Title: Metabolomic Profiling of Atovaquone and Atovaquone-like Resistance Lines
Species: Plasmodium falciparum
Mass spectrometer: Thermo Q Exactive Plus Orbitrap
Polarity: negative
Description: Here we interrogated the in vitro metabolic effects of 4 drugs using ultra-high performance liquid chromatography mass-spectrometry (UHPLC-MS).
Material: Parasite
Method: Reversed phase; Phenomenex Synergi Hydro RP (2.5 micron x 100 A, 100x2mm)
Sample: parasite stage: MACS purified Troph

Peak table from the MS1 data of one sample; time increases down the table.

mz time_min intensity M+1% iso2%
141.092 0.92 9.3e4 - -
141.000 0.96 2.6e5 - -
560.986 0.98 9.6e4 26 -
141.038 0.99 1.3e5 - -
381.006 1.00 4.8e5 15 22
299.002 1.00 2.8e5 13 27
140.987 1.00 9.7e4 - -
478.982 1.02 1.7e5 26 31
140.998 1.02 1.4e5 - -
396.979 1.02 1.2e5 - -
463.009 1.03 5.7e5 21 27
141.000 1.04 3.8e5 - -
141.034 1.05 3.2e5 - -
127.001 1.06 5.8e5 - -
140.995 1.06 1.3e5 - -
140.779 1.06 1.2e5 - -
780.001 1.07 1.7e5 - -
723.026 1.07 1.0e5 - -
391.108 1.08 2.3e5 - -
763.964 1.08 1.4e5 - -
140.986 1.09 1.5e5 - -
323.998 1.09 9.5e4 - -
579.063 1.09 9.1e4 - -
145.098 1.10 6.7e5 9 -
141.004 1.10 3.3e5 - -
141.046 1.10 2.0e5 - -
772.014 1.10 1.8e5 30 -
470.987 1.10 1.3e5 - -
243.075 1.10 9.4e4 - -
764.027 1.10 9.4e4 114 -
555.114 1.10 9.3e4 - -
140.992 1.10 9.1e4 - -
434.948 1.11 3.4e5 - -
141.028 1.11 3.1e5 - -
764.959 1.11 1.5e5 - -
473.110 1.11 1.4e5 - -
213.086 1.11 1.1e5 - -
634.994 1.11 1.0e5 - -
677.041 1.11 9.1e4 - -
227.101 1.12 7.0e5 - -
309.104 1.12 2.4e5 16 -
388.985 1.12 1.8e5 - -
306.981 1.12 1.7e5 - -
739.000 1.12 1.5e5 51 -
127.996 1.12 1.4e5 - -
595.037 1.12 1.1e5 - -
513.034 1.12 1.0e5 - -
571.088 1.12 9.3e4 - -
762.961 1.13 6.4e5 - -
797.042 1.13 6.2e5 28 7
516.951 1.13 5.2e5 15 25
251.051 1.13 4.5e5 - -
291.007 1.13 3.7e5 7 -
333.054 1.13 3.6e5 18 -
254.968 1.13 3.0e5 - -
209.004 1.13 3.0e5 - -
373.011 1.13 2.8e5 - -
415.057 1.13 2.4e5 - -
455.013 1.13 1.8e5 - -
185.022 1.13 1.7e5 - -
155.032 1.13 1.6e5 - -
352.945 1.13 1.6e5 - -
349.028 1.13 1.6e5 - -
787.989 1.13 1.5e5 - -
696.932 1.13 1.5e5 22 32
614.928 1.13 1.3e5 - -
497.060 1.13 1.2e5 - -
407.081 1.13 1.2e5 - -
431.031 1.13 1.2e5 - -
489.084 1.13 1.2e5 - -
697.998 1.13 1.1e5 - -
537.016 1.13 1.0e5 - -
778.935 1.14 1.5e5 - -
552.990 1.14 1.2e5 - -
267.025 1.14 9.2e4 - -
780.503 1.14 9.2e4 79 -
708.026 1.14 9.0e4 - -
512.071 1.15 2.5e5 19 -
446.042 1.15 2.4e5 - -
364.039 1.15 2.3e5 - -
528.045 1.15 2.2e5 - -
610.049 1.15 2.0e5 - -
200.033 1.15 1.7e5 - -
692.052 1.15 1.5e5 - -
131.083 1.15 1.1e5 - -
774.055 1.15 1.0e5 - -
282.036 1.15 1.0e5 - -
626.023 1.15 9.2e4 - -
353.085 1.15 9.0e4 - -
266.062 1.16 6.9e5 7 -
255.107 1.16 5.8e5 9 -
348.065 1.16 5.7e5 13 -
430.068 1.16 3.3e5 17 -
250.166 1.16 3.2e5 9 -
318.068 1.16 2.8e5 17 -
337.111 1.16 2.4e5 14 -
594.074 1.16 2.0e5 14 -
419.114 1.16 1.9e5 - -
193.065 1.16 1.8e5 - -
400.071 1.16 1.7e5 - -
217.003 1.16 1.6e5 - -
676.078 1.16 1.1e5 - -
121.030 1.17 3.0e5 - -
336.187 1.17 2.6e5 19 -
141.001 1.17 1.6e5 - -
141.038 1.17 1.5e5 - -
307.151 1.17 1.1e5 - -
260.125 1.17 9.4e4 - -
209.070 1.18 1.0e5 - -
459.059 1.19 1.3e5 - -
432.047 1.19 1.2e5 - -
475.032 1.19 1.0e5 - -
295.052 1.20 5.5e5 - -
268.041 1.20 5.1e5 - -
350.045 1.20 2.5e5 - -
238.031 1.20 2.4e5 - -
377.056 1.20 2.4e5 - -
320.034 1.20 2.1e5 - -
473.074 1.20 1.8e5 - -
647.107 1.20 1.7e5 - -
407.045 1.20 1.6e5 - -
257.075 1.20 1.6e5 - -
402.037 1.20 1.4e5 - -
202.012 1.20 1.4e5 - -
745.084 1.20 1.2e5 - -
393.029 1.20 1.2e5 - -
366.018 1.20 1.0e5 - -
555.077 1.20 1.0e5 - -
489.048 1.20 1.0e5 - -
514.050 1.20 9.2e4 - -
417.072 1.21 5.6e5 - -
391.071 1.21 5.1e5 17 -
499.074 1.21 4.1e5 - -
565.104 1.21 3.9e5 - -
193.065 1.21 3.5e5 9 -
252.046 1.21 2.6e5 - -
581.078 1.21 2.3e5 - -
243.038 1.21 2.3e5 - -
258.070 1.21 2.1e5 - -
334.050 1.21 2.0e5 - -
368.229 1.21 1.4e5 - -
229.023 1.21 1.3e5 - -
201.049 1.21 9.2e4 - -
272.086 1.22 6.4e5 - -
321.080 1.22 5.9e5 - -
185.093 1.22 4.9e5 - -
579.175 1.22 4.8e5 - -
334.105 1.22 4.4e5 - -
161.045 1.22 4.1e5 - -
89.024 1.22 4.0e5 - -
313.113 1.22 3.9e5 - -
299.097 1.22 3.8e5 - -
487.145 1.22 3.2e5 - -
323.096 1.22 2.9e5 - -
128.035 1.22 2.6e5 - -
242.076 1.22 2.2e5 - -
231.060 1.22 2.0e5 - -
212.054 1.22 1.8e5 - -
661.178 1.22 1.7e5 - -
473.130 1.22 1.7e5 - -
282.057 1.22 1.5e5 - -
595.149 1.22 1.2e5 - -
161.057 1.22 1.2e5 - -
380.090 1.22 1.2e5 - -
155.002 1.22 1.2e5 - -
95.025 1.22 1.1e5 - -
415.183 1.22 1.1e5 - -
416.109 1.22 1.0e5 - -
407.101 1.22 1.0e5 - -
241.081 1.22 9.7e4 - -
269.088 1.22 9.3e4 - -
378.132 1.23 6.9e5 - -
175.072 1.23 6.7e5 6 -
313.125 1.23 6.7e5 - -
237.128 1.23 5.5e5 - -
127.051 1.23 5.2e5 6 -
254.088 1.23 4.6e5 - -
348.121 1.23 4.5e5 - -
256.104 1.23 3.5e5 - -
114.020 1.23 3.0e5 - -
665.223 1.23 2.9e5 19 -
205.083 1.23 2.6e5 - -
214.048 1.23 2.5e5 - -
291.131 1.23 2.5e5 - -
316.117 1.23 2.3e5 - -
312.130 1.23 2.0e5 - -
421.116 1.23 1.8e5 - -
334.126 1.23 1.5e5 - -
390.132 1.23 1.5e5 - -
277.115 1.23 1.3e5 - -
217.119 1.23 1.3e5 - -
305.079 1.23 1.2e5 - -
307.115 1.23 9.4e4 - -
159.077 1.23 9.1e4 - -
757.253 1.24 4.6e5 31 -
367.172 1.24 2.0e5 - -
333.079 1.24 1.9e5 - -
392.161 1.24 1.9e5 - -
228.099 1.24 1.8e5 - -
189.088 1.24 1.6e5 - -
342.134 1.24 1.4e5 - -
773.227 1.24 1.3e5 - -
365.156 1.24 1.0e5 - -
215.104 1.25 6.1e5 11 -
237.056 1.25 5.8e5 - -
237.138 1.25 2.6e5 - -
237.049 1.25 2.2e5 - -
237.166 1.25 2.0e5 - -
146.059 1.25 2.0e5 - -
494.194 1.25 1.6e5 - -
413.171 1.25 1.6e5 - -
443.182 1.25 1.3e5 - -
653.282 1.25 9.2e4 - -
237.125 1.26 2.3e5 - -
237.043 1.26 2.0e5 - -
478.198 1.26 1.7e5 - -
751.245 1.26 1.2e5 - -
419.087 1.26 9.6e4 - -
397.182 1.26 9.3e4 - -
368.149 1.26 2.2e5 - -
453.202 1.26 1.1e5 - -
479.181 1.26 1.1e5 - -
236.572 1.27 2.7e5 - -
657.269 1.27 2.1e5 26 -
310.114 1.27 1.8e5 - -
240.084 1.27 1.7e5 - -
237.610 1.27 1.2e5 - -
101.024 1.28 5.8e5 - -
359.119 1.28 2.0e5 - -
507.186 1.28 1.7e5 - -
361.135 1.28 1.4e5 - -
87.008 1.28 1.3e5 - -
447.165 1.28 1.2e5 - -
240.080 1.29 5.3e5 17 -
168.043 1.29 5.3e5 - -
131.035 1.29 2.3e5 - -
93.971 1.29 1.4e5 - -
136.005 1.29 1.3e5 - -
655.253 1.29 1.3e5 - -
235.076 1.29 1.2e5 - -
122.976 1.29 9.1e4 - -
149.045 1.30 2.2e5 - -
545.213 1.30 1.0e5 - -
225.062 1.31 1.1e5 - -
143.035 1.32 4.9e5 - -
237.158 1.32 2.5e5 - -
237.027 1.32 2.4e5 - -
237.039 1.32 1.5e5 - -
237.613 1.32 1.3e5 - -
337.017 1.33 2.1e5 - -
164.039 1.33 1.9e5 - -
237.142 1.33 1.6e5 - -
237.037 1.33 9.7e4 - -
600.221 1.35 3.9e5 26 -
602.237 1.35 3.1e5 - -
149.045 1.35 2.7e5 - -
237.015 1.35 9.9e4 - -
321.130 1.35 9.7e4 - -
424.159 1.36 3.3e5 - -
170.022 1.36 1.8e5 - -
620.234 1.36 1.2e5 - -
757.229 1.36 1.1e5 - -
422.143 1.37 6.1e5 19 -
328.128 1.37 3.0e5 - -
519.129 1.37 1.2e5 - -
371.136 1.37 1.1e5 - -
117.929 1.37 1.1e5 - -
294.119 1.38 3.4e5 - -
286.081 1.38 2.3e5 - -
799.275 1.38 1.8e5 - -
503.141 1.38 1.3e5 - -
450.168 1.38 1.3e5 18 -
301.117 1.38 9.4e4 - -
680.238 1.39 1.1e5 - -
243.076 1.39 1.0e5 - -
603.223 1.40 4.1e5 21 -
89.024 1.40 4.0e5 - -
115.059 1.40 3.0e5 - -
744.242 1.40 1.7e5 21 -
458.181 1.40 1.2e5 - -
702.196 1.40 1.0e5 - -
274.141 1.40 9.5e4 - -
122.985 1.41 1.4e5 - -
215.033 1.41 1.4e5 - -
219.045 1.41 9.2e4 - -
297.122 1.42 5.6e5 - -
400.176 1.42 1.2e5 - -
170.022 1.43 3.0e5 - -
228.064 1.43 2.6e5 - -
217.048 1.43 2.3e5 - -
196.059 1.43 2.0e5 - -
154.027 1.43 2.0e5 - -
270.111 1.43 1.4e5 - -
203.104 1.43 1.3e5 - -
400.092 1.44 4.2e5 - -
464.097 1.44 2.8e5 13 -
506.143 1.45 2.4e5 39 -
281.105 1.45 2.3e5 11 -
244.130 1.45 2.1e5 - -
502.160 1.45 2.0e5 - -
583.158 1.45 1.3e5 - -
431.170 1.45 9.2e4 - -
191.073 1.47 4.9e5 7 -
250.129 1.47 3.0e5 - -
405.081 1.47 2.1e5 - -
303.013 1.47 2.0e5 - -
146.065 1.47 1.7e5 - -
190.077 1.47 1.3e5 - -
324.083 1.48 5.4e5 10 -
278.124 1.48 2.2e5 11 -
154.062 1.48 1.9e5 - -
304.018 1.51 1.3e5 - -
209.067 1.53 3.3e5 8 -
304.080 1.53 1.6e5 - -
237.989 1.53 1.3e5 - -
316.151 1.54 1.7e5 17 -
653.282 1.54 1.4e5 35 -
199.038 1.54 1.1e5 - -
526.172 1.55 1.6e5 22 -
497.186 1.55 1.4e5 23 -
598.249 1.55 1.1e5 28 -
556.202 1.55 9.1e4 25 -
283.105 1.56 3.0e5 11 -
229.083 1.56 1.4e5 - -
279.073 1.57 4.7e5 - -
276.109 1.57 1.6e5 - -
381.141 1.57 1.5e5 14 -
210.150 1.57 9.1e4 - -
376.152 1.58 6.9e5 13 4
310.151 1.58 5.3e5 12 -
208.119 1.58 1.5e5 - -
233.151 1.58 1.2e5 - -
392.126 1.58 9.3e4 - -
271.106 1.59 2.2e5 11 -
337.136 1.59 2.0e5 14 -
394.193 1.59 1.2e5 - -
554.244 1.59 1.1e5 27 -
346.083 1.59 9.4e4 - -
212.060 1.60 4.3e5 5 -
214.049 1.60 3.5e5 10 8
402.199 1.60 2.3e5 18 -
279.156 1.60 1.2e5 - -
284.123 1.60 9.9e4 - -
280.078 1.61 3.9e5 9 -
193.072 1.61 2.0e5 - -
274.061 1.61 1.9e5 - -
184.059 1.61 1.3e5 - -
289.025 1.61 1.0e5 - -
333.049 1.62 1.2e5 - -
328.080 1.62 1.1e5 - -
282.156 1.63 3.1e5 11 -
393.071 1.63 1.9e5 15 -
301.152 1.64 1.0e5 - -
267.132 1.65 6.1e5 11 -
271.022 1.65 5.2e5 8 -
292.140 1.65 1.0e5 - -
311.138 1.67 4.5e5 12 -
308.135 1.67 2.1e5 15 -
279.132 1.68 5.2e5 12 -
292.078 1.68 3.3e5 - -
226.049 1.68 2.8e5 11 6
224.060 1.68 2.7e5 - -
388.152 1.68 2.6e5 15 -
291.073 1.68 1.7e5 - -
361.136 1.68 1.3e5 13 -
196.059 1.68 9.8e4 - -
286.061 1.69 1.7e5 12 -
220.119 1.69 9.9e4 - -
294.156 1.71 2.4e5 12 -
415.052 1.72 9.1e4 - -
222.098 1.74 1.4e5 - -
213.124 1.77 3.4e5 - -
255.096 1.79 1.4e5 - -
247.049 1.80 2.9e5 - -
238.994 1.80 1.4e5 - -
305.023 1.83 3.8e5 8 -
169.048 1.83 3.3e5 7 -
127.001 1.83 2.5e5 - -
401.098 1.83 1.5e5 - -
150.056 1.83 1.1e5 - -
387.026 1.83 9.1e4 - -
96.970 1.84 4.7e5 - -
320.997 1.84 1.3e5 - -
201.025 1.84 9.9e4 - -
177.077 1.87 1.7e5 - -
312.050 1.91 4.1e5 9 5
331.110 1.91 1.7e5 11 -
330.123 1.91 9.7e4 - -
268.002 1.91 9.2e4 - -
319.077 1.92 7.0e5 8 8
244.031 1.92 2.5e5 - -
297.095 1.92 1.7e5 - -
408.124 1.92 1.7e5 14 10
328.107 1.92 1.5e5 15 -
216.031 1.92 1.4e5 - -
287.962 1.92 1.3e5 10 -
149.043 1.92 1.1e5 - -
401.080 1.92 1.1e5 14 -
311.045 1.92 9.3e4 - -
246.021 1.93 2.8e5 7 -
